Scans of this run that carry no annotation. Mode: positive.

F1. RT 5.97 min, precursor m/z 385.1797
mz = [123.079,138.091,154.122,169.135,170.116,173.028,174.029,184.132,186.149,188.052,189.056,190.049,205.077,280.171,369.717,370.216,370.722,385.178];
intensity = [8,17,17,8,7,14,8,11,7,100,7,6,11,7,84,24,12,7];

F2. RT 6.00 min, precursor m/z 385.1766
mz = [95.084,138.092,154.122,173.027,184.134,188.052,189.053,190.051,205.077,208.134,268.176,280.171,309.215,342.223,369.717,370.216,370.719,385.175];
intensity = [6,8,21,8,8,100,22,7,9,6,6,7,6,6,51,20,7,15];

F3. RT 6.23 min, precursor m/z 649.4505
mz = [313.278,649.449];
intensity = [8,100];

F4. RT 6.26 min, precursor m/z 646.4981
mz = [133.087,177.113,415.248,459.280,459.348,460.284,627.461,627.497,644.493,646.501];
intensity = [12,15,5,60,4,19,4,8,100,8];

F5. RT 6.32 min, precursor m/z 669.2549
mz = [351.157,511.230,523.236,533.220,538.249,539.226,540.236,553.244,554.245,555.258,556.258,567.225,568.226,582.247,583.249,584.253,595.216,669.256];
intensity = [8,7,7,7,10,12,7,26,12,7,7,40,14,54,22,8,8,100];

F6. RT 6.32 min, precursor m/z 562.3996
mz = [373.227,393.211,550.230,562.399];
intensity = [5,6,7,100];

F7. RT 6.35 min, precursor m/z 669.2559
mz = [331.681,495.247,535.224,537.243,539.226,549.211,553.246,554.249,555.259,565.259,566.240,567.228,568.229,582.249,583.253,584.251,667.404,669.255];
intensity = [4,5,4,5,6,4,15,8,4,4,5,18,6,34,16,6,10,100];

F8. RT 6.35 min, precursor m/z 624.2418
mz = [107.048,141.037,172.078,195.004,212.031,311.099,312.102,313.097,352.063,357.105,358.109,451.130,479.128,497.134,498.135,499.131,622.029,624.243];
intensity = [13,13,18,15,47,41,10,7,27,58,8,28,20,100,30,18,45,47];

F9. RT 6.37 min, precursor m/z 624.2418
mz = [107.049,141.036,172.079,195.003,212.031,311.100,312.100,352.062,357.105,358.108,359.102,451.128,479.124,497.133,498.137,499.132,622.029,624.243];
intensity = [33,20,31,23,91,56,16,31,88,21,18,54,14,100,28,13,45,37];

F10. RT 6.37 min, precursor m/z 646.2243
mz = [342.068,343.075,363.068,387.061,461.137,486.135,502.163,503.165,504.158,505.164,519.113,545.163,546.152,547.157,548.149,643.367,644.373,646.224];
intensity = [8,8,7,6,7,7,100,37,22,7,6,8,35,11,9,6,8,82];

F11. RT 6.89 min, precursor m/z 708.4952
mz = [115.085,321.250,505.306,675.431,693.439,704.540,705.555,708.494];
intensity = [5,4,4,3,3,6,8,100];

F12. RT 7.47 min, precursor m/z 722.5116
mz = [413.261,719.400,722.512];
intensity = [12,12,100];

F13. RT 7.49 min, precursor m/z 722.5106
mz = [133.092,285.236,313.279,718.570,722.509];
intensity = [6,9,5,7,100];

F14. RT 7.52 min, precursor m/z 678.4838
mz = [677.410,677.482,678.483,678.573];
intensity = [2,100,50,4];

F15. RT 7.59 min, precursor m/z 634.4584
mz = [143.083,438.242,634.457];
intensity = [2,2,100];

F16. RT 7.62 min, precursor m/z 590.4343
mz = [264.270,313.276,394.212,590.430];
intensity = [5,10,5,100];

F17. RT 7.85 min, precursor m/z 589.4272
mz = [313.273,589.428];
intensity = [6,100];

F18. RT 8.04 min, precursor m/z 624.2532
mz = [477.228,478.231,491.207,492.211,493.219,501.219,502.233,503.221,519.237,536.239,537.243,540.008,546.225,551.255,563.228,604.442,622.027,624.253];
intensity = [39,14,86,21,15,15,11,13,21,100,39,13,10,10,20,12,47,71];

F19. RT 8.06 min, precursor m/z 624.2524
mz = [477.227,477.995,478.233,491.206,492.212,501.228,502.240,503.237,519.236,521.236,536.242,537.246,563.246,604.435,622.029,622.111,622.447,624.252];
intensity = [23,11,11,52,30,12,9,11,11,10,60,34,13,18,100,9,12,65];

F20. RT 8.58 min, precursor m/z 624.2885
mz = [204.974,477.988,485.238,486.201,515.250,519.231,521.256,531.236,532.241,535.233,540.003,549.251,550.255,559.237,591.259,604.425,622.030,624.289];
intensity = [14,15,19,13,17,17,15,37,21,14,24,48,15,23,27,17,72,100];

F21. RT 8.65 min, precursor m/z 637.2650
mz = [487.239,491.247,492.248,493.252,501.226,502.230,505.262,506.268,519.236,533.249,534.258,535.232,550.254,551.257,552.268,563.229,564.244,637.265];
intensity = [5,17,9,6,15,8,6,9,7,7,5,17,62,29,10,5,11,100];

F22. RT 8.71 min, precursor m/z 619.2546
mz = [313.273,393.966,498.206,499.216,500.219,501.223,502.229,529.187,531.204,540.013,541.227,543.193,545.220,546.226,547.240,560.252,617.241,619.254];
intensity = [10,8,19,17,36,39,11,14,16,12,13,16,27,11,19,8,27,100];

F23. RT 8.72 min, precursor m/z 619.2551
mz = [474.238,477.985,485.237,499.210,500.220,501.227,502.228,527.209,531.198,532.196,540.003,543.196,545.216,546.222,547.238,560.242,617.237,619.257];
intensity = [10,7,8,13,41,36,9,9,12,11,7,7,37,14,8,11,26,100];

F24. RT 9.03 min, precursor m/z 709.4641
mz = [123.116,142.941,667.423,709.466];
intensity = [5,4,3,100];

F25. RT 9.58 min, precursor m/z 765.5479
mz = [127.033,239.237,313.275,325.271,326.278,446.266,475.323,497.311,498.316,509.312,563.503,564.496,565.506,765.549];
intensity = [13,6,16,9,6,4,6,23,6,5,5,4,4,100];

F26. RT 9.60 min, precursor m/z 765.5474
mz = [97.100,105.070,121.102,127.038,252.243,313.274,314.277,325.274,475.314,487.319,497.307,498.309,499.307,509.306,510.305,564.496,585.475,765.547];
intensity = [6,6,11,4,4,15,15,9,4,4,15,13,7,11,6,6,7,100];

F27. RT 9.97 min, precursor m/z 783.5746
mz = [301.141,393.297,394.301,413.266,414.268];
intensity = [7,100,23,47,14];

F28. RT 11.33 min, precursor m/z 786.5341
mz = [123.097,124.087,125.084,127.089,299.193,447.289,551.503,613.902,679.465,782.569];
intensity = [9,100,15,5,5,8,6,9,5,11];

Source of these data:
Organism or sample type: Cyanobacteria
MS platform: maXis
Project: Cyanobacteria Plate 32 33 34
Repository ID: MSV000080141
